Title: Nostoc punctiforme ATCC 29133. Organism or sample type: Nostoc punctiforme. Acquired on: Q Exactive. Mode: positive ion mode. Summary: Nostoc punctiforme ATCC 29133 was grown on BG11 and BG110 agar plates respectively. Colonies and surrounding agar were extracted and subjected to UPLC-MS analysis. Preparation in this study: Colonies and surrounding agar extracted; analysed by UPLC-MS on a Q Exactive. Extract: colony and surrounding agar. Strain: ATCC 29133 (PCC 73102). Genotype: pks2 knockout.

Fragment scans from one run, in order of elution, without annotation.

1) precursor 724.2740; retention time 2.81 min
85.0291,44
117.0427,110
133.0377,45
220.1060,999
221.1096,67
345.1049,55
365.1056,148
381.0786,264

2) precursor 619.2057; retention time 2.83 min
185.0425,66
203.0527,65
277.0897,502
278.0851,47
365.1057,999
366.1091,117

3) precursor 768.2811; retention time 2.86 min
58.0660,87
112.0510,51
128.0710,79
342.1663,62
360.1768,384
361.1805,54
370.1609,268
371.1676,49
388.1716,107
427.2185,107
445.2298,999
446.2326,202

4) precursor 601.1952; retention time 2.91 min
136.0621,33
163.0602,35
195.0386,27
230.0957,39
277.0899,588
283.0194,130
341.0509,54
347.0936,162
365.1074,44
371.0905,25
601.1960,999

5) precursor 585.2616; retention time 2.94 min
81.0341,42
86.0356,257
99.0447,47
101.0603,119
134.0814,919
135.0850,44
141.0548,95
155.0704,94
173.0811,117
219.1089,167
278.1235,58
296.1340,999
297.1373,113
338.1811,99
500.2340,247
501.2373,53

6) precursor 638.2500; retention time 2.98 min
156.0518,110
210.0625,84
254.0885,658
255.0913,61
272.0990,999
273.1026,111

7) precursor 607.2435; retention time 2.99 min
196.0832,139
222.0990,61
238.0939,47
240.1093,999
241.1123,160
548.1954,171
549.1979,46

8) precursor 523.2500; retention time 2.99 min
102.0919,116
139.0868,73
140.0819,53
157.0974,74
485.3589,999
486.3620,855
487.3647,164

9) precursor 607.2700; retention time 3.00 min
196.0831,143
222.0991,58
238.0936,41
240.1092,999
241.1121,158
548.1954,174
549.1984,41

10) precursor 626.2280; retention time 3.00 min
101.0602,15
113.0463,46
127.0393,9
128.0460,7
159.0659,7
199.0460,15
204.0867,8
227.0776,170
228.0803,23
243.0728,8
258.1169,19
259.1031,16
260.0761,103
260.1021,7
261.0790,7
389.1386,20
422.1321,10
626.2281,999

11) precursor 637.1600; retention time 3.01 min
156.0517,122
210.0622,73
254.0885,641
272.0990,999

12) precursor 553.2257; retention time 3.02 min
101.0604,68
141.0551,43
169.0609,505
187.0715,999
188.0748,72
407.1530,55
521.1837,62

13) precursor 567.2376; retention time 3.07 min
101.0605,75
141.0660,156
155.0705,41
169.0609,80
177.0329,41
183.0757,507
183.0880,77
201.0873,999
202.0906,68
485.3593,93
486.3620,56
511.3539,47

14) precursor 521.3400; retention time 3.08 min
85.0291,81
102.0919,73
127.0394,64
145.0498,157
163.0602,55
485.3588,999
486.3621,311

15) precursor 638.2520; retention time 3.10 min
156.0517,120
177.0327,52
210.0624,65
254.0885,579
255.0918,73
272.0990,999
273.1040,87

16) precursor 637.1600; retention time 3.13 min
92.0484,58
156.0519,139
210.0628,50
254.0885,564
272.0704,47
272.0992,999
421.0833,76
599.3931,90
600.3937,78

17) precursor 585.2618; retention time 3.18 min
81.0342,41
86.0356,217
101.0603,121
134.0814,819
141.0547,78
155.0705,95
173.0810,111
219.1093,134
296.1341,999
297.1369,110
338.1812,94
485.3582,114
486.3626,350
487.3668,106
500.2343,194
501.2367,87

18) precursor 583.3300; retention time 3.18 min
463.1780,128
485.3588,999
486.3621,346

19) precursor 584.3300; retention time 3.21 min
86.0357,184
101.0603,127
134.0815,758
141.0545,72
155.0706,98
173.0813,81
219.1098,140
278.1238,98
296.1339,999
338.1820,101
463.1782,41
485.3608,243
486.3636,86
500.2342,291

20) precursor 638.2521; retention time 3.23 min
156.0514,116
210.0627,96
254.0885,550
272.0990,999
273.1023,80

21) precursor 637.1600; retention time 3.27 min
156.0515,148
210.0622,72
254.0885,673
272.0989,999

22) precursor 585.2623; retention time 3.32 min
86.0356,206
92.0481,104
101.0605,101
134.0815,773
141.0547,109
155.0704,102
173.0808,129
219.1096,108
296.1342,999
297.1369,121
338.1799,45
486.3598,181
500.2343,191
501.2378,49

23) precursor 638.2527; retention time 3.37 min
156.0520,128
210.0631,52
254.0889,591
255.0925,112
272.0993,999
273.1023,53

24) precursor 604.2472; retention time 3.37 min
92.0482,95
220.0827,170
238.0937,999
239.0967,105
365.1062,94

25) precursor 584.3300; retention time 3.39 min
86.0358,69
101.0604,119
102.0923,49
134.0816,676
155.0699,46
173.0812,67
219.1092,124
278.1267,43
296.1341,832
338.1794,54
463.1802,66
485.3588,999
486.3609,459
487.3642,113
500.2344,214

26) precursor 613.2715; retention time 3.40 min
102.0920,112
302.1951,41
485.3589,999
486.3625,313

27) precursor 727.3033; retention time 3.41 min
102.0920,416
216.1224,245
298.2023,122
382.8361,90
385.2721,54
416.2314,51
599.3911,999
600.3943,375

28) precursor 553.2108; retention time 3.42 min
52.0110,37
70.0227,38
82.1112,40
92.0417,111
169.0608,70
187.0704,84
235.2359,45
463.1811,73
495.2020,64
521.1837,172
553.2108,999

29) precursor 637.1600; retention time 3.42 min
133.8925,51
142.9940,56
156.0513,105
177.0326,120
254.0883,612
257.0585,58
272.0995,999
332.0889,66
341.2209,65
421.0827,72
554.8619,63
599.3890,215
637.1628,83

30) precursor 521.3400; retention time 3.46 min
85.0293,261
97.0291,42
102.0920,88
127.0396,190
145.0498,426
163.0600,153
485.3587,999
486.3618,323

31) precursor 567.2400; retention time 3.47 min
102.0921,72
108.8520,45
183.0767,311
201.0874,733
247.3103,45
332.6741,46
485.3600,999
486.3597,461
487.3687,47

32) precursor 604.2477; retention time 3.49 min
92.0475,105
173.0812,41
220.0833,146
238.0941,999
239.0972,68
257.9347,53
365.1057,40

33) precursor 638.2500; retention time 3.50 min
71.9439,64
72.0506,70
72.0769,63
83.9185,59
104.8567,62
108.1468,65
177.0338,142
210.0630,92
252.8668,75
254.0888,693
272.0992,999
358.0554,83
421.0867,83
599.3829,118

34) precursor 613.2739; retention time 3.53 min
92.0480,105
102.0920,109
284.8696,132
485.3588,999
486.3631,239

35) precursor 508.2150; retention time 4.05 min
72.0818,47
93.9706,38
98.9391,42
133.9503,42
281.3350,44
317.1708,60
334.1958,371
376.2090,54
389.1406,53
427.0349,52
490.2033,88
508.2137,999

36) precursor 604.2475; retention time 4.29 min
92.0488,114
220.0825,130
238.0937,999
239.0962,50

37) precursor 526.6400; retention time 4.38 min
92.0413,146
97.0290,999
131.9596,47
136.0618,63
191.1030,288
320.1461,231
334.3806,52
365.1049,119
437.8951,59
448.1450,61
463.2032,267

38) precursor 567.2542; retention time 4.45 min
55.0206,52
78.8949,56
90.0179,54
92.0487,251
101.0602,82
123.0558,253
140.0822,282
141.0658,922
183.0885,999
201.0871,335
268.0888,60
295.9471,58
324.1961,62
348.0602,64

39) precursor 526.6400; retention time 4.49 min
92.0490,115
97.0291,999
135.8205,58
136.0618,73
140.0822,93
173.0920,84
191.1024,241
262.8380,59
320.1456,317
332.8185,61
365.1057,127
365.2546,61
391.9968,63
407.1493,120
463.2024,259
510.5191,66

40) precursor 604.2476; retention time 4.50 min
220.0831,180
238.0936,999
239.0952,102

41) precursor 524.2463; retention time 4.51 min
84.0563,426
92.0489,92
123.0557,350
140.0687,275
140.0820,999
141.0657,46
146.8867,48
225.8725,48
319.2454,44
329.1459,46
340.6581,48
498.4261,55

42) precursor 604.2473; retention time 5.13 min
220.0833,149
238.0933,999
239.0967,117

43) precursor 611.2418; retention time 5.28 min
92.0480,93
101.0599,40
143.0567,511
153.0414,47
227.0778,170
245.0883,999
246.0903,73
355.0717,69

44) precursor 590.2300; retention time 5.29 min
92.0479,48
220.0833,128
238.0935,999
239.0966,129

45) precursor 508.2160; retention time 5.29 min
125.0708,24
278.7206,27
317.1700,34
334.1981,185
335.2009,34
376.2045,42
490.2020,119
508.2104,999

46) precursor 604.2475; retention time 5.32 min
220.0828,155
238.0936,999
239.0965,121

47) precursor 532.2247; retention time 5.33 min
75.0447,107
81.0342,300
95.0497,145
99.0447,138
101.0603,999
109.0291,195
111.0447,242
113.0604,162
127.0393,50
141.0548,589
155.0705,545
173.0811,862
187.0966,265

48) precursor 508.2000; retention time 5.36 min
83.1149,15
92.0483,44
317.1685,18
334.1969,186
335.2025,28
376.2083,38
490.2002,31
508.2056,999

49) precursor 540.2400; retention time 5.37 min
58.0655,117
58.9200,109
65.0681,101
92.0481,311
165.9714,160
174.0880,999
340.0696,148

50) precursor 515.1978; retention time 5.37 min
58.0334,61
62.0906,68
81.0343,102
85.0293,81
92.0485,149
99.0443,124
101.0603,999
103.9913,62
113.0597,72
141.0546,362
154.8538,66
155.0702,368
172.1028,79
173.0811,373
187.0965,101
307.0437,72
307.9533,77

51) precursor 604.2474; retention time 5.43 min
220.0829,145
238.0936,999
239.0972,112

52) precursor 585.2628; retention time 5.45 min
86.0356,108
101.0605,67
102.9271,60
127.0739,68
134.0813,931
139.9366,64
160.8829,68
166.0412,65
218.2298,63
219.1103,97
296.1350,999
476.4326,73
500.2365,246
525.9084,78

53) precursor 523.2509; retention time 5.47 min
99.0444,48
101.0603,96
139.0869,892
140.0822,173
155.0710,87
157.0610,59
157.0974,999
158.0917,69
173.0814,49
181.0977,52
301.1402,223
319.1508,64
373.0242,40
485.3583,82
486.3630,152

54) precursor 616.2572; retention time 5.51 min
92.0408,92
118.0617,60
141.0550,60
155.0702,70
158.0566,276
173.0805,72
176.0671,57
188.0668,71
196.0721,386
214.0819,70
232.0932,999
250.1040,102
274.7494,66
380.1328,66
409.9051,63
412.1581,211
453.5528,56
574.7574,67

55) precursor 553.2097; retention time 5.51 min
81.0340,43
92.0474,88
101.0604,174
141.0550,101
155.0704,59
169.0611,361
173.0810,177
183.0765,100
187.0716,596
201.0872,177
304.6841,31
395.0458,29
407.1526,39
493.1885,33
509.2033,30
521.1818,120
536.1953,60
553.2106,999

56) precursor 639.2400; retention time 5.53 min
96.0026,61
101.0604,55
123.0559,138
141.0661,774
156.0510,102
166.0615,307
186.9568,62
254.0887,727
269.1773,71
272.0993,999
273.1035,151
398.2202,66
437.2943,73

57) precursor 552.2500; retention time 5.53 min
92.0483,65
101.0605,274
141.0546,232
155.0703,145
169.0607,476
173.0811,291
183.0771,162
187.0715,999
187.0966,41
201.0870,359
319.0462,55
407.1539,118
463.1784,42
521.1860,50

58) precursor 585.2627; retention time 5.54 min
86.0356,226
101.0602,150
134.0816,988
141.0550,62
155.0704,106
173.0812,130
219.1101,207
278.1225,46
296.1341,999
297.1383,115
338.1820,55
500.2343,257
501.2388,53

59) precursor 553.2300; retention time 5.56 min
81.0342,52
101.0605,146
141.0550,62
155.0706,56
169.0612,521
170.0640,48
173.0809,107
183.0769,74
187.0717,999
187.0974,43
188.0753,87
201.0867,124
407.1512,62

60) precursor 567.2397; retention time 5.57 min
81.0344,47
89.9970,43
92.0416,113
101.0603,260
141.0548,68
155.0708,66
173.0814,80
183.0763,452
201.0874,999
247.1728,60
258.0931,50
342.3244,52
362.7600,52
481.1905,286
